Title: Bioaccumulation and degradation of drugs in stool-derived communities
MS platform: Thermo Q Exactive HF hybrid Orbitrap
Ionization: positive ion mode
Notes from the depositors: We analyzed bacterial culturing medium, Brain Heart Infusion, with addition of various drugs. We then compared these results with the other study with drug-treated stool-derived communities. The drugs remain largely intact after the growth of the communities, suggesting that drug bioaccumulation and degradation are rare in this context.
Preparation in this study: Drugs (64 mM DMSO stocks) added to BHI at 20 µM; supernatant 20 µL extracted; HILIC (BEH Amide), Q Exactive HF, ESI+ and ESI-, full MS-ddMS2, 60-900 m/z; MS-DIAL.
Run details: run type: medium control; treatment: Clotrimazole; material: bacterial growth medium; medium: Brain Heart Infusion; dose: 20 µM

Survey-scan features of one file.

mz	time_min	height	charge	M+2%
225.0847	1.97	3.3e5	-	-
313.1547	1.97	1.2e6	1	-
298.1147	1.97	9.9e5	-	-
147.0553	1.97	9.7e5	-	-
138.1027	1.97	8.0e5	-	-
177.1387	1.97	6.9e5	-	-
390.1760	1.97	5.8e5	-	-
512.2874	1.97	4.8e5	-	-
213.1598	1.97	4.8e5	-	-
89.0601	1.97	4.1e5	-	-
75.0688	1.97	3.8e5	-	-
280.9956	1.97	3.8e5	-	-
169.0972	1.98	3.8e6	1	-
127.0728	1.98	2.5e6	-	-
109.0763	1.98	1.6e6	-	-
215.0486	1.98	9.9e5	-	-
184.0830	1.98	3.2e5	-	-
285.1347	1.99	4.7e6	1	-
200.0919	1.99	2.2e6	1	-
303.1342	1.99	1.2e6	-	-
299.1967	1.99	1.2e6	-	-
473.3449	1.99	9.9e5	-	-
246.1336	1.99	6.5e5	-	-
148.1081	1.99	4.5e5	-	-
215.1027	1.99	4.2e5	-	-
235.1078	1.99	3.7e5	-	-
231.1450	1.99	3.7e5	-	-
555.3329	1.99	3.5e5	-	-
746.4199	1.99	4.5e6	1	12
252.1474	1.99	2.9e6	-	-
62.7869	1.99	2.8e6	-	-
131.0948	1.99	2.8e6	-	-
62.7879	1.99	1.9e6	-	-
594.3977	1.99	1.8e6	1	-
169.0609	1.99	1.6e6	-	-
552.3757	1.99	1.2e6	-	-
100.0509	1.99	1.1e6	-	-
625.3669	1.99	1.0e6	-	-
626.3682	1.99	1.0e6	-	-
110.0715	1.99	9.6e5	-	-
99.0556	1.99	9.2e5	-	-
351.0752	1.99	9.1e5	-	-
541.3355	1.99	6.9e5	-	-
273.1322	1.99	5.8e5	-	-
291.1162	1.99	4.8e5	-	-
550.1960	1.99	4.4e5	-	-
184.1445	1.99	4.1e5	-	-
223.1553	1.99	4.0e5	-	-
366.2370	1.99	3.9e5	-	-
63.0378	1.99	3.8e5	-	-
264.1708	2.00	2.6e6	1	-
441.3074	2.00	1.9e6	1	-
231.1128	2.00	1.8e6	-	-
370.2085	2.00	1.5e6	-	-
518.2591	2.00	1.4e6	1	-
186.0873	2.00	1.4e6	-	-
273.1598	2.00	1.1e6	-	-
252.1697	2.00	8.6e5	-	-
120.0657	2.00	6.8e5	-	-
839.5237	2.00	5.8e5	-	-
534.2325	2.00	5.5e5	-	-
198.1601	2.00	4.5e5	-	-
124.0672	2.00	4.4e5	-	-
871.4923	2.00	4.3e5	1	-
643.3812	2.00	4.1e5	-	-
301.1660	2.00	4.1e5	-	-
81.0452	2.00	3.9e5	-	-
113.0842	2.00	3.2e5	-	-
247.1190	2.01	1.6e6	-	-
362.1935	2.01	1.6e6	-	-
333.1808	2.01	1.3e6	-	-
196.0969	2.01	1.3e6	-	-
221.0921	2.01	9.6e5	-	-
671.4133	2.01	9.0e5	1	-
572.3449	2.01	7.9e5	1	-
241.1546	2.01	7.3e5	-	-
588.4330	2.01	7.2e5	-	-
116.1072	2.01	6.4e5	-	-
362.2105	2.01	6.3e5	-	-
358.1872	2.01	4.9e5	-	-
271.1440	2.01	4.3e5	-	-
401.2397	2.01	3.8e5	-	-
219.1240	2.01	3.4e5	-	-
213.1346	2.01	3.2e5	-	-
282.1334	2.01	3.1e5	-	-
139.0866	2.02	4.7e6	-	-
740.4558	2.02	3.7e6	1	15
200.1030	2.02	2.9e6	1	-
627.3171	2.02	1.3e6	1	-
210.1125	2.02	1.3e6	-	-
554.3300	2.02	1.0e6	-	-
310.1875	2.02	7.0e5	-	-
144.1020	2.02	6.2e5	-	-
217.1295	2.02	5.8e5	-	-
429.3072	2.02	5.8e5	-	-
607.3201	2.02	5.6e5	-	-
390.2235	2.02	4.6e5	-	-
470.2614	2.02	4.0e5	-	-
283.1652	2.02	3.8e5	-	-
84.0812	2.02	4.7e6	1	-
223.0938	2.02	4.5e6	-	-
88.1125	2.02	3.2e6	1	-
419.2150	2.02	2.9e6	-	-
239.1390	2.02	1.7e6	1	-
163.1230	2.02	1.3e6	-	-
561.3131	2.02	8.1e5	1	-
366.2252	2.02	6.6e5	-	-
128.0707	2.02	5.0e5	-	-
453.2825	2.02	4.2e5	-	-
148.0604	2.02	3.7e5	-	-
196.1082	2.02	3.3e5	-	-
612.3507	2.02	3.3e5	-	-
134.0325	2.02	3.1e5	-	-
303.2391	2.03	4.1e6	1	-
452.2505	2.03	2.2e6	1	-
61.2958	2.03	2.1e6	-	-
61.2968	2.03	1.6e6	-	-
246.1832	2.03	1.4e6	-	-
328.1657	2.03	1.2e6	-	-
692.3978	2.03	8.6e5	-	-
287.1423	2.03	8.0e5	-	-
267.1686	2.03	7.5e5	-	-
408.2494	2.03	7.4e5	-	-
240.1019	2.03	6.8e5	-	-
137.0710	2.03	6.3e5	-	-
113.0478	2.03	6.1e5	-	-
345.1107	2.03	5.7e5	-	-
207.1128	2.03	5.6e5	-	-
152.0707	2.03	5.2e5	-	-
301.1548	2.03	4.9e5	-	-
717.4565	2.03	4.7e5	-	-
165.1136	2.03	4.6e5	-	-
118.3172	2.03	3.7e5	-	-
434.2768	2.03	3.4e5	-	-
754.4607	2.03	3.2e5	-	-
216.0980	2.04	2.5e6	-	-
374.1712	2.04	1.1e6	1	-
531.3291	2.04	8.6e5	-	-
327.2390	2.04	8.4e5	-	-
644.4130	2.04	6.5e5	-	-
199.0714	2.04	5.8e5	-	-
166.1339	2.04	5.6e5	-	-
322.7103	2.04	3.7e5	-	-
410.2100	2.04	3.3e5	-	-
228.1707	2.04	1.1e6	-	-
540.3758	2.04	8.7e5	1	-
332.2079	2.04	7.2e5	-	-
348.1555	2.04	5.9e5	-	-
417.2499	2.04	4.8e5	-	-
228.1230	2.04	4.5e5	-	-
244.0968	2.04	3.7e5	-	-
251.1138	2.04	3.5e5	-	-
98.8298	2.04	3.4e5	-	-
168.0656	2.04	3.2e5	-	-
401.2761	2.05	8.3e5	1	-
303.1339	2.05	7.7e5	-	-
496.3232	2.05	7.0e5	1	-
158.0812	2.05	6.8e5	-	-
233.0591	2.05	5.3e5	-	-
523.3604	2.05	5.0e5	-	-
259.1289	2.05	4.6e5	-	-
225.1598	2.05	3.4e5	-	-
378.2390	2.06	3.1e6	1	-
249.0905	2.06	1.4e6	-	-
392.1817	2.06	6.7e5	-	-
101.0713	2.06	6.4e5	-	-
436.2916	2.06	3.7e5	-	-
208.1081	2.06	3.5e5	-	-
186.1125	2.06	3.2e5	-	-
241.1005	2.06	3.2e5	-	-
194.0925	2.06	4.1e6	1	-
268.1292	2.06	2.2e6	1	10
131.1180	2.06	2.0e6	-	-
498.3288	2.06	1.8e6	1	-
445.2448	2.06	1.3e6	2	-
213.1234	2.06	1.3e6	-	-
232.1183	2.06	1.2e6	-	-
228.0979	2.06	6.4e5	-	-
324.1455	2.06	6.3e5	-	-
435.2604	2.06	4.8e5	-	-
243.0799	2.06	4.7e5	-	-
240.1233	2.06	4.1e5	-	-
684.3716	2.06	4.0e5	1	-
252.1090	2.06	3.3e5	-	-
140.0707	2.07	2.9e6	-	-
113.0712	2.07	1.9e6	-	-
174.1238	2.07	1.3e6	-	-
155.1179	2.07	1.2e6	-	-
151.0866	2.07	9.9e5	-	-
359.2080	2.07	8.1e5	-	-
154.1088	2.07	5.7e5	-	-
678.4190	2.07	5.1e5	-	-
157.0973	2.07	5.0e5	-	-
273.1444	2.07	4.8e5	-	-
126.0915	2.07	4.5e5	-	-
296.1970	2.07	4.0e5	-	-
316.1868	2.07	3.4e5	-	-
352.1658	2.07	3.2e5	-	-
171.1128	2.08	3.3e6	-	-
210.1125	2.08	1.8e6	-	-
239.0849	2.08	1.2e6	-	-
282.1924	2.08	1.2e6	-	-
238.1188	2.08	9.7e5	-	-
415.2915	2.08	9.1e5	1	-
270.2176	2.08	8.9e5	-	-
106.0865	2.08	8.4e5	-	-
532.3134	2.08	7.0e5	-	-
172.1081	2.08	5.7e5	-	-
429.2348	2.08	4.5e5	-	-
150.0662	2.08	3.9e5	-	-
411.2241	2.08	3.2e5	-	-
314.0918	2.09	3.6e6	1	-
377.1456	2.09	2.4e6	1	-
273.1268	2.09	2.0e6	-	-
319.1655	2.09	1.3e6	1	-
388.2920	2.09	1.2e6	1	-
172.0969	2.09	1.2e6	-	-
143.1179	2.09	8.6e5	-	-
414.2234	2.09	7.8e5	-	-
708.4297	2.09	5.0e5	1	-
304.2021	2.09	4.4e5	-	-
244.1288	2.09	3.6e5	-	-
159.1128	2.10	1.2e6	-	-
252.1820	2.10	1.2e6	-	-
176.1282	2.10	1.0e6	-	-
147.0764	2.10	7.5e5	-	-
218.1388	2.10	6.4e5	-	-
280.1659	2.10	5.6e5	-	-
154.0975	2.10	5.4e5	-	-
355.1867	2.10	4.3e5	-	-
205.0970	2.10	3.4e5	-	-
643.3815	2.10	3.4e5	-	-
132.1132	2.11	4.4e6	-	-
485.3448	2.11	3.0e6	1	-
231.1165	2.11	2.7e6	-	-
199.1441	2.11	1.3e6	-	-
739.4132	2.11	1.3e6	-	-
213.0871	2.11	1.1e6	-	-
215.1392	2.11	1.1e6	-	-
164.1363	2.11	6.6e5	-	-
301.2230	2.11	6.5e5	-	-
226.1547	2.11	5.7e5	-	-
215.0853	2.11	4.7e5	-	-
204.1230	2.11	4.3e5	-	-
269.0882	2.11	4.4e6	1	-
503.1995	2.11	3.0e6	-	-
564.3507	2.11	2.5e6	1	-
293.1722	2.11	2.0e6	-	-
256.2021	2.11	1.3e6	-	-
576.3500	2.11	1.3e6	-	-
449.2738	2.11	1.1e6	-	-
247.1289	2.11	6.9e5	-	-
293.2333	2.11	4.9e5	-	-
327.1409	2.11	4.4e5	-	-
245.1291	2.11	4.4e5	-	-
205.1085	2.11	3.8e5	-	-
154.0742	2.11	3.7e5	-	-
110.0715	2.12	3.5e6	-	-
407.2388	2.12	3.3e6	1	-
234.1123	2.12	2.0e6	-	-
562.3352	2.12	1.9e6	-	-
443.2500	2.12	1.6e6	-	-
271.1648	2.12	1.2e6	-	-
673.3193	2.12	9.5e5	1	-
82.0536	2.12	9.0e5	-	-
465.2474	2.12	5.4e5	-	-
249.1601	2.12	4.9e5	-	-
134.1177	2.12	4.8e5	-	-
791.4169	2.12	4.7e5	-	-
305.1499	2.12	4.1e5	-	-
665.3056	2.12	4.0e5	-	-
459.2631	2.12	3.9e5	-	-
546.3269	2.12	3.8e5	-	-
97.0400	2.12	3.6e5	-	-
238.1914	2.13	3.0e6	1	-
150.0775	2.13	1.2e6	-	-
282.1926	2.13	1.2e6	-	-
287.1712	2.13	8.8e5	-	-
314.1790	2.13	8.6e5	-	-
233.1033	2.13	7.9e5	-	-
69.7046	2.13	7.4e5	-	-
350.2069	2.13	7.4e5	-	-
431.2323	2.13	7.0e5	-	-
386.2761	2.13	6.8e5	-	-
207.1239	2.13	6.7e5	-	-
447.2604	2.13	6.5e5	-	-
482.2973	2.13	6.4e5	-	-
261.1446	2.13	5.9e5	-	-
217.1081	2.13	5.7e5	-	-
174.1126	2.13	5.7e5	-	-
226.1185	2.13	4.8e5	-	-
234.1057	2.13	4.8e5	-	-
400.2920	2.13	4.8e5	-	-
69.7058	2.13	4.1e5	-	-
196.1755	2.13	3.9e5	-	-
156.8353	2.13	3.6e5	-	-
255.1338	2.13	3.5e5	-	-
357.2286	2.13	3.9e6	1	-
102.1280	2.13	3.1e6	-	-
195.1606	2.13	3.0e6	-	-
169.0972	2.13	2.7e6	-	-
344.1819	2.13	1.4e6	-	-
649.3318	2.13	1.0e6	-	-
694.4137	2.13	8.2e5	-	-
544.3137	2.13	7.5e5	-	-
159.0917	2.13	5.3e5	-	-
282.1820	2.13	5.2e5	-	-
387.2602	2.13	4.9e5	-	-
285.1558	2.13	3.9e5	-	-
140.0898	2.14	4.8e6	-	-
304.1767	2.14	4.2e6	-	-
83.0496	2.14	3.6e6	-	-
324.1457	2.14	3.4e6	-	-
207.1130	2.14	1.0e6	-	-
790.4131	2.14	8.0e5	-	-
67.5474	2.14	7.8e5	-	-
137.0710	2.14	7.7e5	-	-
196.1161	2.14	6.2e5	-	-
67.5485	2.14	5.6e5	-	-
266.1025	2.14	5.3e5	-	-
589.3440	2.14	4.6e5	-	-
396.2242	2.14	4.2e5	-	-
251.1143	2.14	4.1e5	-	-
512.3443	2.14	3.7e5	-	-
224.1758	2.15	2.5e6	-	-
297.1268	2.15	2.2e6	-	-
528.2490	2.15	1.5e6	-	-
273.1448	2.15	6.3e5	-	-
680.3978	2.15	6.1e5	-	-
176.0821	2.15	5.5e5	-	-
364.2232	2.15	5.2e5	-	-
183.1129	2.15	1.9e6	-	-
294.1674	2.15	1.7e6	-	-
242.1134	2.15	1.6e6	-	-
214.1073	2.15	9.3e5	-	-
754.4499	2.15	7.9e5	-	-
253.1185	2.15	4.7e5	-	-
229.0972	2.16	4.8e6	1	-
293.1721	2.16	2.9e6	-	-
257.1008	2.16	2.0e6	-	-
117.1024	2.16	1.1e6	-	-
202.1550	2.16	1.1e6	-	-
335.0437	2.16	9.8e5	-	-
479.2868	2.16	8.4e5	1	-
273.0745	2.16	8.2e5	-	-
217.1545	2.16	7.4e5	-	-
346.1609	2.16	6.9e5	-	-
82.0536	2.16	6.7e5	-	-
223.1445	2.16	6.5e5	-	-
414.1876	2.16	4.9e5	-	-
273.2178	2.16	4.6e5	-	-
725.3986	2.17	3.5e6	1	-
76.0762	2.17	1.4e6	-	-
550.3353	2.17	1.1e6	1	-
513.2685	2.17	9.6e5	-	-
673.4033	2.17	8.4e5	-	-
302.5204	2.17	5.3e5	-	-
271.1402	2.17	5.2e5	-	-
582.3969	2.17	4.4e5	-	-
122.8223	2.17	3.3e5	-	-
279.1589	2.17	3.2e5	-	-
524.3444	2.17	3.1e6	1	-
581.3658	2.17	2.3e6	1	-
386.1685	2.17	1.8e6	-	-
229.1548	2.17	1.7e6	-	-
173.1285	2.17	1.7e6	-	-
629.3656	2.17	1.3e6	-	-
422.2400	2.17	1.3e6	-	-
549.3394	2.17	1.2e6	-	-
657.3972	2.17	1.2e6	1	-
399.2598	2.17	1.1e6	1	-
158.0965	2.17	1.1e6	-	-
126.0663	2.17	1.1e6	-	-
374.2763	2.17	9.0e5	-	-
732.4660	2.17	7.3e5	-	-
616.3816	2.17	6.5e5	-	-
171.1128	2.17	6.2e5	-	-
253.1544	2.17	5.6e5	-	-
507.2089	2.17	5.2e5	-	-
292.1181	2.17	5.2e5	-	-
410.2766	2.17	4.6e5	-	-
314.1497	2.17	4.2e5	-	-
445.3022	2.17	4.0e5	-	-
122.8198	2.17	4.0e5	-	-
157.1336	2.17	3.8e5	-	-
360.1949	2.18	2.7e6	1	-
221.1035	2.18	2.3e6	-	-
631.3197	2.18	1.7e6	-	-
282.1563	2.18	1.5e6	-	-
326.1711	2.18	1.2e6	1	-
225.1597	2.18	1.1e6	-	-
433.2448	2.18	9.7e5	1	-
413.2756	2.18	7.8e5	1	-
401.2761	2.18	6.2e5	-	-
220.1082	2.18	5.1e5	-	-
170.0812	2.18	4.9e5	-	-
267.1160	2.18	3.9e5	-	-
336.1377	2.18	3.3e5	-	-
789.4020	2.18	3.3e5	-	-
268.1656	2.18	3.3e5	-	-
